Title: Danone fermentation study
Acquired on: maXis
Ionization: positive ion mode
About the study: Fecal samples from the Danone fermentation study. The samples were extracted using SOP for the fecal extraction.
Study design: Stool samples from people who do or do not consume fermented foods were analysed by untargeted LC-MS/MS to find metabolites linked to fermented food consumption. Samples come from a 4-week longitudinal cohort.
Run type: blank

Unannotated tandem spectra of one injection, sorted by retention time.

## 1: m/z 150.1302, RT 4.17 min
over 25%:
150.127
up to 25%:
135.104 105.032 104.877 132.007 135.078 134.096 93.067 106.061 136.109 146.027 138.000 110.059 107.038 106.026

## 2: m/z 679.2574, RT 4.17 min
over 25%:
365.135 337.107 366.141
up to 25%:
338.108 430.383 656.457 367.144 665.906 379.015 243.095 267.051 643.420 320.101 389.045 591.548 417.117 571.719 367.083 641.316 163.074 206.880 337.040 341.202

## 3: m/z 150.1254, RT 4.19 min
over 25%:
150.127
up to 25%:
105.033 135.105 122.026 134.095 106.032 136.087 135.068 148.114 121.999 136.107 125.003 107.957

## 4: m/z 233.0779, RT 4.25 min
over 25%:
233.077
up to 25%:
215.022 105.034 133.958 192.053 204.927 230.992 97.990 169.906 216.083 98.973 109.065 144.991 197.003

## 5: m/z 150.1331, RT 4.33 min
over 25%:
135.103 105.034
up to 25%:
120.079 139.053 110.913 106.906 135.052 122.017 147.908 80.989 140.953 115.950

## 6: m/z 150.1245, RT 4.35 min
over 25%:
150.127
up to 25%:
135.104 105.033 97.991 144.931 125.989 131.973 106.036

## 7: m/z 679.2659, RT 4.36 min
over 25%:
365.137 337.104
up to 25%:
366.141 316.893 427.146 338.104 367.141 247.109 547.057 259.117 231.843 553.978 366.096 489.524 91.050 90.976 198.908 365.066 648.878 282.915 445.866 340.842 359.175 580.241 660.532 367.174 368.328 514.799 375.017 469.066 644.751

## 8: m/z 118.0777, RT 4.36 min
over 25%:
76.935 104.941

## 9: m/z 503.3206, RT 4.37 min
over 25%:
503.316
up to 25%:
446.990 293.848 481.843 394.034 175.130 444.948 457.296 254.045 383.139 489.038 501.269 285.063 149.059 313.037 359.225 117.087 195.082 474.185 487.211 395.946 294.013 472.872 476.893 156.982 338.006 375.067 245.949 295.003 454.765 230.008 192.922 225.022 277.012 206.926 365.032

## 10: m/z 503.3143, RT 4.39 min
over 25%:
503.318
up to 25%:
390.132 129.032 337.106 312.906 481.911 382.991 338.027 125.125 318.860 404.875 222.057 316.874 199.943 344.930 219.096 282.972 501.293 384.986 406.771 436.913 222.977 277.151 322.888 466.778 430.823 194.928 366.140 399.832 432.853 340.942 377.067 386.965 454.829 248.877 291.896

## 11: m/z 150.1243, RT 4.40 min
over 25%:
150.127
up to 25%:
135.104 105.032 106.038 88.012 91.093 81.047 126.997 146.986 134.094 146.031

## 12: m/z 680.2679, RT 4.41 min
over 25%:
365.136 337.106
up to 25%:
366.141 338.117 229.079 566.906 167.028 537.010 638.825 613.861 216.127 341.008 367.129 243.256 339.123 496.772 515.959

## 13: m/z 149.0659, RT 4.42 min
over 25%:
105.034 135.102
up to 25%:
141.176 135.070 120.076 98.958

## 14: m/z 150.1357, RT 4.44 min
over 25%:
135.103 105.033
up to 25%:
134.095 120.076 146.025 108.906

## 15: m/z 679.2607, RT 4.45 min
over 25%:
365.136 337.104
up to 25%:
366.137 367.135 338.104 365.088 285.178 337.041 394.858 364.908 178.982 289.927 133.084 314.677 368.144 142.955 154.936 235.011 239.093 615.990

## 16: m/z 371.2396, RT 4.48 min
over 25%:
371.239
up to 25%:
369.308 215.019 281.915 357.058 128.114 351.234 133.084 296.901 346.008 369.126 306.849 308.856 365.923 172.918 243.891 251.873 345.063 345.846 233.032 303.952 334.965 369.178 318.892 325.174 328.925 215.113

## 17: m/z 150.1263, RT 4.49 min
over 25%:
150.127
up to 25%:
135.103 105.033 134.095 136.102 120.078 133.041 105.011 80.056 120.047 145.007 123.113

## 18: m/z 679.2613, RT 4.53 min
over 25%:
365.135 337.104
up to 25%:
366.140 338.109 367.140 337.063 337.022 596.884 349.010 585.896 432.984 244.098 546.343 556.701 281.063 431.135 309.190 387.148 459.806 172.953 663.434

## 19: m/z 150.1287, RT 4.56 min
over 25%:
150.127
up to 25%:
135.104 105.033 134.097 137.129 105.014 77.040 132.007 136.108 146.038 108.941 137.109 106.034 117.069

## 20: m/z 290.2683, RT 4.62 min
over 25%:
290.272
up to 25%:
242.249 288.294 269.023 190.955 284.938 122.081 206.029 251.119 266.904 216.968 243.252 271.024

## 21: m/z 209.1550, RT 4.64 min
over 25%:
209.151
up to 25%:
149.056 138.982 159.080 207.032 104.907 153.087 84.959 194.126 203.051 127.109 167.100 193.008 148.891 158.972

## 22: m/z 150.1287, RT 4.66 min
over 25%:
150.127
up to 25%:
135.104 105.031 106.045 77.037 132.002 136.108 134.093 124.990 109.064 135.076

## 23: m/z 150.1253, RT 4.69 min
over 25%:
150.128
up to 25%:
135.104 132.005 126.992 148.106 106.037 105.034 135.022 97.990 128.950 95.050

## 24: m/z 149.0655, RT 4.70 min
over 25%:
135.103 105.033
up to 25%:
104.014 131.930 119.070 134.088 101.900 136.111

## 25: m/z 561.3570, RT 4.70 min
over 25%:
561.358
up to 25%:
536.005 498.510 472.793 133.970 486.487 221.069 115.960 307.934 537.498 372.938 456.093 559.395 438.981 481.866 493.843 369.826 457.077 82.942 542.252 554.958 78.015 455.790 489.016 285.033 386.157 502.201

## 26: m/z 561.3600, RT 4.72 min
over 25%:
561.362
up to 25%:
337.104 162.918 488.091 200.119 288.931 504.264 501.543 365.156 531.554 440.982 291.080 424.971 456.980 539.062 175.135 454.781 507.500 542.061 358.957 399.056 523.582 535.032 197.009 432.951 509.013 308.923 365.133 534.972 512.013 547.347 487.890

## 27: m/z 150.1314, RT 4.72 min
over 25%:
135.103 105.033
up to 25%:
134.095 80.067 122.096 106.023 136.106 106.036 116.968 82.040 91.052 120.073

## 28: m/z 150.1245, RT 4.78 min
over 25%:
150.128
up to 25%:
135.103 105.035 91.995 134.095 148.164 116.972

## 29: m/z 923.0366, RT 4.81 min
over 25%:
789.989 677.977 247.932 565.965
up to 25%:
321.934 678.968 453.944 545.952 790.993 433.938 411.930 340.919 250.913 657.966 319.936 267.993 523.962 291.934 675.990 391.085 769.986 348.973 451.943 454.880 454.938 833.020 175.987 430.944 229.921 248.917 361.938 429.945 341.932 357.957 543.992 337.101

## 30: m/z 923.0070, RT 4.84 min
over 25%:
923.009 789.992 677.978
up to 25%:
247.934 250.912 565.977 453.953 563.962 433.942 655.983 678.967 246.916 790.995 185.947 431.941 319.936 411.933 808.326 318.925 339.937 451.955 264.930 577.326 321.936 657.972 175.997 341.943 543.940 210.922 236.960 342.919 321.912 246.869 299.932 432.929 439.988
